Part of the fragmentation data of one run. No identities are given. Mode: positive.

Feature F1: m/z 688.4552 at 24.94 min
strong (>30%): 184.046 670.550
medium (5-30%): 547.458 575.626 612.488 629.544 656.583 671.554
weak (<5%): 392.400 431.144 503.500 505.480 548.545 576.552 628.460 630.530 652.635 669.858

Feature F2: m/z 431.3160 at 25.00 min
strong (>30%): 413.365
medium (5-30%): 303.267 319.141 395.358
weak (<5%): 201.080 207.196 237.216 255.227 269.240 283.184 287.280 301.198 320.983 331.366 355.374 367.321 371.364 377.331

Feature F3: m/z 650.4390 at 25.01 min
strong (>30%): 184.063 524.473
medium (5-30%): 509.499 632.503
weak (<5%): 184.823 592.521 607.420 618.510

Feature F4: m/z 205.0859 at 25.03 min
strong (>30%): 149.116
medium (5-30%): 109.087 135.106 145.126 163.208 164.175
weak (<5%): 150.145

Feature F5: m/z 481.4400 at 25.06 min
strong (>30%): 341.403 464.460
medium (5-30%): 141.146 421.436 463.470
weak (<5%): 113.147 123.150 215.271 396.462 423.349 465.531

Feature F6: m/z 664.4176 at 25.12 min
strong (>30%): 184.093
medium (5-30%): 523.501 608.541 620.558 646.555
weak (<5%): 524.434 552.496 606.574 607.589 647.599

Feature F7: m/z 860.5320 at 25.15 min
strong (>30%): 646.552 660.589 842.657
medium (5-30%): 184.144 634.551 675.705 689.587 719.601 824.658
weak (<5%): 364.370 657.725 688.608 718.577 726.600 747.802 801.664 828.609 843.518

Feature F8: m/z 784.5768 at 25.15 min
strong (>30%): 171.138 184.073 227.200
weak (<5%): 199.169

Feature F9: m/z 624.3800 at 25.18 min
strong (>30%): 184.073 483.359
medium (5-30%): 113.060 141.055 185.077 186.078 341.305 481.353 482.356
weak (<5%): 95.086 97.102 109.101 114.063 125.000 142.058 342.309 343.310 397.322

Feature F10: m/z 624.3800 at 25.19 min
strong (>30%): 483.443
medium (5-30%): 439.426 481.471 482.466 606.497
weak (<5%): 184.069 341.351 607.486

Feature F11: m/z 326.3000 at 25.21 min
strong (>30%): 267.277 284.343 298.336 308.318
medium (5-30%): 266.321 309.267
weak (<5%): 183.109 281.289 290.348

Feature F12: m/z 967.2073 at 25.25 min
strong (>30%): 948.765 949.710
medium (5-30%): 341.398 650.664 736.565 782.711 826.811 877.564 879.825 891.078 906.459 907.628 908.800 930.846 931.718 934.615 935.603 950.931

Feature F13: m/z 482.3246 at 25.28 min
strong (>30%): 465.401
medium (5-30%): 342.378
weak (<5%): 227.136 341.324 464.451 466.457

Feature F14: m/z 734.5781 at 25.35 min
strong (>30%): 184.084
medium (5-30%): 185.023 716.565 717.570 734.571
weak (<5%): 593.592 675.517 676.585 702.668 715.575

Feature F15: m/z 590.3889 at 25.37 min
strong (>30%): 449.476
medium (5-30%): 324.140 341.367 492.488 532.407 572.511 573.523
weak (<5%): 250.114 306.186 350.197 390.360

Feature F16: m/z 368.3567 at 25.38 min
strong (>30%): 340.358 368.354
medium (5-30%): 309.279 326.342 350.324
weak (<5%): 95.086 97.101 109.101 123.117 349.322 350.377

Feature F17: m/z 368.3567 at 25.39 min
strong (>30%): 309.381 350.414
medium (5-30%): 123.100 308.330 312.298 351.378
weak (<5%): 124.122 137.064 165.063 166.146 256.307 294.336 307.359 311.375 322.399 327.204 352.154

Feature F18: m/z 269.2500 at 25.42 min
strong (>30%): 251.226
medium (5-30%): 109.151 123.136 155.204 209.224 213.250 223.277 252.209
weak (<5%): 125.118 127.159 166.990 169.113 181.189 185.236 195.238 207.247 227.250 241.203

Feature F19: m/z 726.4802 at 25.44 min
strong (>30%): 184.077
medium (5-30%): 366.351 585.562 627.670 628.621 666.564 667.514 668.538 694.569 707.599 708.557 709.472
weak (<5%): 496.320 543.440 582.750 618.451 690.641 691.585

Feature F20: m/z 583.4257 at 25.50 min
strong (>30%): 525.454 564.528 565.548
medium (5-30%): 215.113 362.109 363.331 441.505 442.380 460.469 498.480 519.593 523.534 524.451 537.801 547.589 548.499 551.494 566.682

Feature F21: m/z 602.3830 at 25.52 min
strong (>30%): 392.366 584.493
medium (5-30%): 184.077 211.082 461.455
weak (<5%): 262.080 364.305 559.460

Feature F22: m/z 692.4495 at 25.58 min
strong (>30%): 184.087
medium (5-30%): 551.503 674.594
weak (<5%): 185.091 577.662 634.583 660.501 675.692

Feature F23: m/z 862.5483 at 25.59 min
strong (>30%): 646.586 660.558 690.580 762.626 844.721
medium (5-30%): 184.067 636.579 671.591 677.748 688.605 689.596 718.585 720.619 721.653 732.676 826.674 830.670 844.064

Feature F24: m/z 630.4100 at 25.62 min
strong (>30%): 267.239 364.353 489.520 612.560
medium (5-30%): 532.521
weak (<5%): 151.147 175.144 183.156 193.176 268.146 390.296 571.588 587.576 598.563

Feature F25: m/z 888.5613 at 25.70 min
strong (>30%): 870.645
medium (5-30%): 184.017 506.453 662.547 672.555 688.561 852.654
weak (<5%): 674.560 686.594 703.664 714.709 728.580 744.502 746.570 747.685 788.691 856.631 871.715

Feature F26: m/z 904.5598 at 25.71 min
strong (>30%): 886.684
medium (5-30%): 524.475 690.587 719.661 763.724 850.652 868.708 885.867
weak (<5%): 184.059 506.492 622.562 660.570 672.582 678.521 686.573 704.594 832.768 872.672

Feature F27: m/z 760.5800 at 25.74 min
strong (>30%): 184.111 742.638
medium (5-30%): 575.602 606.640 619.622 728.599
weak (<5%): 185.095 588.641 622.509 660.668 683.619 700.491 701.617 743.454

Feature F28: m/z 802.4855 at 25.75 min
strong (>30%): 784.650
medium (5-30%): 184.099 364.352 439.312 617.677 630.637 661.661 766.665 770.582
weak (<5%): 421.330 544.446 562.391 643.610 662.536 743.579 744.512 768.741 785.486

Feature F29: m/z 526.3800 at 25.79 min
strong (>30%): 104.107 184.073 185.077
medium (5-30%): 105.111 186.078 508.366 526.378
weak (<5%): 106.111 343.312

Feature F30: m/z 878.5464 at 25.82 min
strong (>30%): 646.590 660.580 860.706
medium (5-30%): 184.106 439.445 594.606 634.634 671.538 688.586 689.670 706.572 718.622 732.611 737.675 762.628 819.764 842.668 844.708

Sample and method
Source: Mus musculus; MERS coronavirus
MS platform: LTQ Orbitrap Velos
Strain: C57BL/6J-hDPP4
Material: lung
Method: lipidomics LC-MS/MS positive mode, LTQ Orbitrap Velos, HSS T3
Dose: 5x10^4 pfu
Time: day 2
Treatment: icMERS-CoV MA1 infection, 5x10^4 pfu
Study: Mouse lung lipidome response to an icMERS coronavirus MM001
